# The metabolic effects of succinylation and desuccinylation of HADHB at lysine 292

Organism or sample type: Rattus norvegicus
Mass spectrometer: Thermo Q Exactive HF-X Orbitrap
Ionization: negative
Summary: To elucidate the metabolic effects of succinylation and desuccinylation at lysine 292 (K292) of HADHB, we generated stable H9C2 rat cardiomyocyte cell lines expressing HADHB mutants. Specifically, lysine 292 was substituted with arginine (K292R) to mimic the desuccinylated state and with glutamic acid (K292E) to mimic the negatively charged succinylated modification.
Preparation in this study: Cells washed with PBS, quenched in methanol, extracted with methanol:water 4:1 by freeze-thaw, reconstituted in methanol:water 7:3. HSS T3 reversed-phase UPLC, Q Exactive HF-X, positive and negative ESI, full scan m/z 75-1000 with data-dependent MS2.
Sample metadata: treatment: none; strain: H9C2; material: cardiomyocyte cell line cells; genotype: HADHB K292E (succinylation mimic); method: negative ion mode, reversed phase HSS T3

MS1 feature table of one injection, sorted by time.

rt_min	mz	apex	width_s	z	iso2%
6.74	744.552	8.0e5	14	-	-
6.74	417.376	7.9e5	5	-	-
6.74	843.592	7.6e5	10	-	-
6.74	401.345	7.4e5	3	-	-
6.74	342.247	7.2e5	10	-	-
6.74	88.003	5.6e5	7	-	-
6.74	116.070	5.2e5	5	-	-
6.75	299.222	2.8e6	7	-	-
6.75	494.252	2.5e6	14	-	-
6.75	307.190	1.6e6	5	-	-
6.75	743.539	1.2e6	15	-	-
6.75	102.019	1.1e6	24	-	-
6.75	740.523	1.0e6	17	-	-
6.75	687.538	8.6e5	5	-	-
6.75	362.237	8.3e5	4	-	-
6.75	788.536	7.8e5	8	-	-
6.75	345.164	7.5e5	5	-	-
6.75	325.132	7.1e5	4	-	-
6.75	417.320	3.9e5	3	-	-
6.76	510.496	3.1e6	5	-	-
6.76	511.501	2.8e6	4	-	-
6.76	343.168	2.1e6	4	-	-
6.76	560.486	1.3e6	7	-	-
6.76	591.464	1.2e6	5	-	-
6.76	447.063	9.5e5	8	-	-
6.76	841.584	6.6e5	5	-	-
6.76	156.990	6.4e5	11	-	-
6.76	391.066	5.8e5	4	-	-
6.76	85.003	5.6e5	4	-	-
6.76	384.294	4.5e5	4	-	-
6.77	582.519	3.6e6	5	-	-
6.77	765.542	1.2e6	6	-	-
6.77	726.543	1.0e6	22	-	-
6.77	581.515	9.4e5	5	-	-
6.77	559.483	9.4e5	5	-	-
6.77	508.483	9.2e5	3	-	-
6.77	302.234	8.2e5	6	-	-
6.77	263.165	7.8e5	12	-	-
6.77	269.248	7.4e5	5	-	-
6.77	143.034	7.4e5	26	-	-
6.77	323.185	6.0e5	5	-	-
6.77	835.536	5.8e5	8	-	-
6.77	460.280	5.6e5	5	-	-
6.77	869.601	5.5e5	4	-	-
6.77	152.034	4.7e5	3	-	-
6.77	83.170	3.5e5	5	-	-
6.79	309.153	3.5e6	5	1	-
6.79	383.207	1.3e6	4	-	-
6.79	353.108	1.1e6	5	-	-
6.79	187.097	1.0e6	19	-	-
6.79	714.512	7.6e5	7	-	-
6.79	312.226	4.9e5	7	-	-
6.79	327.218	4.9e5	7	-	-
6.79	379.315	4.1e5	5	-	-
6.80	273.135	1.2e6	5	-	-
6.80	271.193	1.1e6	6	-	-
6.80	846.625	6.5e5	5	-	-
6.80	336.299	6.3e5	9	-	-
6.80	103.039	5.1e5	6	-	-
6.80	117.055	4.9e5	4	-	-
6.80	341.270	4.1e5	5	-	-
6.81	530.301	1.5e6	4	-	-
6.81	544.265	8.1e5	16	-	-
6.81	427.299	7.4e5	7	-	-
6.81	483.308	6.9e5	8	-	-
6.81	834.526	6.7e5	12	-	-
6.82	431.031	2.5e6	10	1	30
6.82	375.036	1.8e6	5	-	-
6.82	448.282	1.3e6	6	-	-
6.82	233.190	8.8e5	3	-	-
6.84	197.154	3.0e6	10	-	-
6.84	335.295	2.8e6	12	-	-
6.84	257.131	1.7e6	4	-	-
6.84	762.583	1.3e6	7	-	-
6.84	367.359	1.2e6	27	-	-
6.84	449.045	1.2e6	10	-	-
6.84	246.149	1.1e6	4	-	-
6.84	220.170	1.1e6	4	-	-
6.84	209.154	9.4e5	11	-	-
6.84	421.368	8.6e5	13	-	-
6.84	520.267	8.0e5	14	-	-
6.84	155.001	7.9e5	14	-	-
6.84	287.223	5.5e5	5	-	-
6.85	790.550	3.6e6	10	-	-
6.85	541.082	2.8e6	10	1	30
6.85	569.270	1.4e6	14	-	-
6.85	376.039	1.2e6	3	-	-
6.85	509.019	5.8e5	8	-	-
6.85	129.037	5.5e5	16	-	-
6.85	421.273	4.8e5	6	-	-
6.86	301.016	3.6e6	16	1	18
6.86	247.187	2.6e6	4	-	-
6.86	241.038	2.3e6	5	-	-
6.86	568.265	2.2e6	14	-	-
6.86	98.024	1.8e6	27	-	-
6.86	499.070	1.3e6	4	-	-
6.86	736.526	1.3e6	20	-	-
6.86	167.019	1.2e6	5	-	-
6.86	194.988	1.0e6	33	-	-
6.86	471.438	8.6e5	5	-	-
